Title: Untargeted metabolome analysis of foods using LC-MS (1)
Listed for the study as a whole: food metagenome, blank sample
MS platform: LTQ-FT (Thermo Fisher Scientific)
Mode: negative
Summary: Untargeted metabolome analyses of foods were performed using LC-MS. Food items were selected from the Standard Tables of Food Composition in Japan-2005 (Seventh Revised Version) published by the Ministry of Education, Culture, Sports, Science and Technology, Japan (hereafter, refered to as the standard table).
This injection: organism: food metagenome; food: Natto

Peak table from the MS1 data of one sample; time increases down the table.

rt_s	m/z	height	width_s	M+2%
513	723.391	1.3e5	33	5
515	782.380	2.8e5	28	5
526	681.344	2.9e5	33	3
528	801.423	1.1e5	39	7
533	545.306	6.9e4	30	-
535	410.216	1.2e5	14	-
535	714.391	5.7e4	30	6
537	402.236	7.2e4	25	-
539	473.273	6.0e4	25	7
541	543.301	5.9e4	27	-
544	489.279	6.5e4	27	-
544	467.238	6.2e4	25	-
546	702.343	1.3e5	20	5
551	740.333	8.4e4	45	6
572	386.939	1.2e5	27	45
574	272.959	2.3e5	27	23
574	500.920	1.1e5	23	50
588	501.118	6.1e4	13	35
588	444.096	5.9e4	13	24
599	273.157	2.5e5	11	-
601	232.130	7.8e4	21	-
601	259.141	5.9e4	26	-
603	631.257	1.4e5	19	-
603	547.321	9.4e4	21	-
603	506.295	8.9e4	19	-
603	360.189	7.7e4	15	-
603	216.135	6.0e4	33	-
605	617.241	7.5e4	19	-
605	533.305	5.9e4	17	-
607	520.310	7.0e4	24	-
609	529.274	6.2e4	29	-
609	673.328	6.0e4	30	-
611	548.305	6.2e4	22	-
611	483.196	5.7e4	29	-
615	640.221	8.3e4	20	-
617	402.200	1.0e5	28	-
618	274.141	1.4e5	31	-
618	246.146	7.2e4	31	-
620	649.327	6.3e4	24	-
622	777.374	1.3e5	18	-
